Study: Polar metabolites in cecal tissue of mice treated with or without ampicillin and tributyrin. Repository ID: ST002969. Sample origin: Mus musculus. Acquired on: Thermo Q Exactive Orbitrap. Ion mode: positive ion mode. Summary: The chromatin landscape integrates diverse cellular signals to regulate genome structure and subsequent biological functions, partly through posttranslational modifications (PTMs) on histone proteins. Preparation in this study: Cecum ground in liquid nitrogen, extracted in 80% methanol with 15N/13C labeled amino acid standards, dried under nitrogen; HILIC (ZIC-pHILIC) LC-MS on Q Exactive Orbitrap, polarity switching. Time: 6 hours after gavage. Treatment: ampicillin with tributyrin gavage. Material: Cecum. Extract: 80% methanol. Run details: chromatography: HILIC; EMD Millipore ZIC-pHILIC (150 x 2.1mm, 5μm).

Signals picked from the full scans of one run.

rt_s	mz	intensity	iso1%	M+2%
129	370.332	6.1e4	-	-
129	298.274	6.0e4	-	-
129	147.065	5.8e4	-	-
130	453.168	5.5e5	-	-
131	375.311	3.9e5	22	-
131	362.290	3.4e5	18	-
131	327.253	3.0e5	24	-
131	345.264	1.7e5	18	-
131	299.258	1.2e5	23	-
131	392.339	1.1e5	-	-
131	296.258	1.1e5	-	-
131	351.253	7.6e4	-	-
131	249.206	7.0e4	-	-
131	308.295	6.1e4	-	-
131	300.290	5.7e4	-	-
132	816.590	6.6e5	-	-
132	821.588	2.7e5	-	-
133	387.193	6.6e5	20	-
133	404.220	2.8e5	20	-
133	353.269	1.6e5	-	-
133	404.301	1.0e5	-	-
133	369.263	9.1e4	27	-
133	280.264	8.4e4	-	-
133	242.186	8.3e4	-	-
133	297.133	6.7e4	-	-
133	779.577	6.8e5	-	-
133	772.529	6.5e5	-	-
133	801.619	4.2e5	-	-
135	329.269	1.2e5	-	-
135	347.279	8.6e4	-	-
135	371.280	7.6e4	-	-
135	755.576	6.9e5	-	-
135	859.601	5.5e5	-	-
135	746.512	3.7e5	-	-
136	184.073	2.4e5	-	-
136	316.212	1.5e5	20	-
137	821.623	7.6e5	-	-
137	800.614	7.2e5	-	-
137	856.583	7.0e5	-	-
137	738.542	5.5e5	-	-
